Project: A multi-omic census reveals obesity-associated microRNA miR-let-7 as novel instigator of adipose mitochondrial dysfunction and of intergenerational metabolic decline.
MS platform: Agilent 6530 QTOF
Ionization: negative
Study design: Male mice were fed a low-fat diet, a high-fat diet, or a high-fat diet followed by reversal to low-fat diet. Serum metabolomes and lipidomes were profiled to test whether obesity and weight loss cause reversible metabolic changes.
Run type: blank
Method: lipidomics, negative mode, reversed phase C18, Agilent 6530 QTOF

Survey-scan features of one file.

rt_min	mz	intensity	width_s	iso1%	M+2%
11.36	270.094	9.8e2	8	-	-
11.36	568.998	9.7e2	33	-	-
11.37	240.981	1.7e3	9	-	-
11.37	139.010	1.2e3	22	-	-
11.37	990.988	9.7e2	12	-	-
11.38	489.287	1.1e3	9	-	-
11.38	874.027	1.0e3	61	-	-
11.38	875.010	1.0e3	33	-	-
11.38	292.033	9.9e2	5	-	-
11.39	146.978	9.7e2	14	-	-
11.39	978.981	9.5e2	16	-	-
11.39	676.988	9.5e2	3	-	-
11.40	553.032	1.5e3	43	-	-
11.40	663.031	1.4e3	9	-	-
11.40	403.126	9.8e2	2	-	-
11.40	431.335	9.6e2	16	-	-
11.40	221.002	1.6e3	2	-	-
11.40	285.034	9.6e2	5	-	-
11.40	385.005	9.5e2	13	-	-
11.40	430.159	9.1e2	16	-	-
11.42	687.007	1.6e3	22	-	-
11.42	301.010	1.5e3	5	-	-
11.43	464.139	1.3e3	42	-	-
11.43	367.012	1.2e3	11	-	-
11.43	157.084	1.0e3	5	-	-
11.44	239.002	1.3e3	6	-	-
11.44	551.223	1.2e3	4	-	-
11.44	786.011	1.1e3	44	-	-
11.45	142.119	1.2e3	5	-	-
11.45	340.131	1.2e3	6	-	-
11.45	363.142	1.0e3	9	-	-
11.45	504.133	9.9e2	8	-	-
11.45	793.001	9.8e2	13	-	-
11.45	1006.960	9.2e2	8	-	-
11.45	529.020	1.4e3	6	-	-
11.45	745.023	1.2e3	8	-	-
11.45	363.254	1.1e3	21	-	-
11.45	663.021	1.1e3	7	-	-
11.45	203.103	9.4e2	14	-	-
11.46	612.316	1.3e3	23	-	-
11.46	636.014	1.0e3	12	-	-
11.46	374.027	1.0e3	8	-	-
11.46	865.021	1.0e3	5	-	-
11.46	627.214	9.2e2	4	-	-
11.47	269.250	1.4e3	11	-	-
11.47	241.219	1.2e3	42	-	-
11.47	704.011	1.2e3	28	-	-
11.47	483.146	1.0e3	4	-	-
11.47	693.020	1.0e3	4	-	-
11.48	311.172	1.7e3	42	-	-
11.48	352.214	1.3e3	6	-	-
11.48	848.987	1.2e3	62	-	-
11.48	880.043	1.0e3	18	-	-
11.48	347.148	9.5e2	8	-	-
11.49	319.233	1.7e3	63	-	-
11.49	827.005	1.3e3	31	-	-
11.49	160.063	1.1e3	10	-	-
11.49	226.983	9.2e2	9	-	-
11.49	465.018	1.2e3	23	-	-
11.49	379.087	1.0e3	5	-	-
11.50	381.229	1.1e3	9	-	-
11.51	182.992	1.3e3	25	-	-
11.51	397.231	1.2e3	6	-	-
11.51	192.964	1.2e3	5	-	-
11.51	203.108	1.2e3	8	-	-
11.51	171.137	1.1e3	7	-	-
11.51	793.010	1.0e3	9	-	-
11.51	726.981	1.0e3	14	-	-
11.51	990.974	9.8e2	7	-	-
11.52	376.108	1.7e3	9	-	-
11.52	560.995	1.7e3	40	-	-
11.52	383.015	1.5e3	40	-	-
11.52	396.992	1.1e3	13	-	-
11.52	156.033	9.8e2	2	-	-
11.52	297.153	9.2e2	12	-	-
11.53	581.035	1.6e3	15	-	-
11.53	769.002	1.3e3	32	-	-
11.53	297.245	1.1e3	15	-	-
11.54	629.019	1.2e3	32	-	-
11.54	274.965	1.2e3	12	-	-
11.54	620.028	1.1e3	59	-	-
11.54	676.984	9.2e2	10	-	-
11.54	505.125	9.1e2	7	-	-
11.54	239.006	1.4e3	3	-	-
11.54	174.005	1.4e3	22	-	-
11.54	170.013	1.3e3	19	-	-
11.54	693.008	1.2e3	8	-	-
11.54	212.104	9.9e2	11	-	-
11.55	353.209	1.7e3	52	-	-
11.55	271.088	1.3e3	3	-	-
11.55	456.022	1.1e3	3	-	-
11.55	146.975	1.1e3	19	-	-
11.56	195.088	1.2e3	5	-	-
11.56	198.044	1.1e3	11	-	-
11.56	171.140	9.9e2	3	-	-
11.56	643.219	9.8e2	14	-	-
11.57	581.038	1.6e3	13	-	-
11.57	337.228	1.2e3	4	-	-
11.57	441.257	1.1e3	6	-	-
11.57	657.024	1.0e3	7	-	-
11.57	514.328	1.0e3	9	-	-
11.57	435.171	9.2e2	12	-	-
11.57	384.936	9.1e2	6	-	-
11.58	777.011	1.7e3	60	-	-
11.58	520.911	1.2e3	9	-	-
11.58	382.132	1.1e3	3	-	-
11.58	792.862	1.1e3	56	-	-
11.59	297.086	1.7e3	14	-	-
11.59	745.008	1.5e3	10	-	-
11.59	401.138	1.2e3	18	-	-
11.59	997.008	1.1e3	23	-	-
11.59	379.093	1.1e3	6	-	-
11.59	581.395	1.1e3	42	-	-
11.59	376.103	1.7e3	20	-	-
11.59	356.969	1.6e3	10	-	-
11.59	622.007	1.1e3	62	-	-
11.59	793.000	1.1e3	7	-	-
11.59	327.116	9.1e2	7	-	-
11.60	403.120	1.2e3	15	-	-
11.60	284.270	1.1e3	52	-	-
11.60	381.235	1.0e3	3	-	-
11.60	339.203	9.1e2	23	-	-
11.61	297.245	1.0e3	3	-	-
11.61	160.060	1.0e3	4	-	-
11.61	374.035	9.2e2	2	-	-
11.61	941.003	9.2e2	19	-	-
11.62	239.000	1.5e3	5	-	-
11.62	171.099	1.3e3	7	-	-
11.62	303.006	1.1e3	14	-	-
11.62	489.286	1.1e3	8	-	-
11.62	540.002	9.1e2	23	-	-
11.63	203.033	1.6e3	11	-	-
11.63	732.995	1.2e3	41	-	-
11.63	138.023	1.2e3	13	-	-
11.63	271.090	1.1e3	13	-	-
11.63	1030.997	1.0e3	22	-	-
11.63	895.005	9.7e2	21	-	-
11.63	851.001	9.6e2	5	-	-
11.64	226.002	1.3e3	6	-	-
11.64	880.049	9.6e2	4	-	-
11.64	286.187	9.1e2	10	-	-
11.64	299.147	1.5e3	12	-	-
11.64	221.004	1.5e3	21	-	-
11.64	301.013	1.3e3	6	-	-
11.64	269.246	1.2e3	11	-	-
11.64	909.003	1.1e3	38	-	-
11.64	295.228	9.5e2	8	-	-
11.65	469.212	1.7e3	3	-	-
11.65	799.025	1.1e3	22	-	-
11.65	814.992	1.1e3	30	-	-
11.65	1020.977	1.0e3	17	-	-
11.65	156.030	9.7e2	17	-	-
11.65	373.209	9.7e2	5	-	-
11.65	297.251	9.7e2	4	-	-
11.66	382.137	1.1e3	12	-	-
11.66	483.142	1.1e3	19	-	-
11.66	467.006	1.0e3	12	-	-
11.66	226.985	1.0e3	9	-	-
11.66	456.026	9.9e2	16	-	-
11.67	605.005	1.7e3	29	-	-
11.68	155.032	1.5e3	5	-	-
11.68	297.088	1.4e3	22	-	-
11.68	285.030	1.0e3	7	-	-
11.69	209.010	1.6e3	2	-	-
11.69	486.990	1.0e3	23	-	-
11.69	261.139	1.0e3	23	-	-
11.69	481.173	1.0e3	5	-	-
11.69	397.228	1.0e3	5	-	-
11.69	1125.027	9.1e2	7	-	-
11.69	239.003	1.5e3	17	-	-
11.69	657.019	9.1e2	13	-	-
11.70	226.983	1.5e3	10	-	-
11.70	551.217	1.5e3	7	-	-
11.70	379.091	1.0e3	9	-	-
11.70	274.967	1.0e3	14	-	-
11.71	529.017	1.4e3	4	-	-
11.71	301.010	1.4e3	8	-	-
11.71	693.008	1.3e3	5	-	-
11.71	514.327	1.0e3	17	-	-
11.71	947.013	1.0e3	18	-	-
11.71	297.247	9.6e2	7	-	-
11.71	545.208	9.4e2	3	-	-
11.72	102.937	1.1e3	18	-	-
11.72	139.011	1.0e3	6	-	-
11.72	622.008	9.9e2	22	-	-
11.72	856.999	9.3e2	7	-	-
11.73	798.044	1.6e3	69	-	-
11.73	142.120	1.2e3	2	-	-
11.73	383.017	1.1e3	13	-	-
11.73	340.128	1.6e3	29	-	-
11.74	642.997	1.7e3	98	-	-
11.74	241.220	9.6e2	36	-	-
11.74	808.973	9.4e2	4	-	-
11.75	128.038	1.3e3	45	-	-
11.75	880.038	1.2e3	6	-	-
11.75	1043.037	1.2e3	35	-	-
11.75	303.003	1.1e3	8	-	-
11.75	594.978	1.0e3	17	-	-
11.76	356.970	1.6e3	9	-	-
11.76	353.206	1.5e3	14	-	-
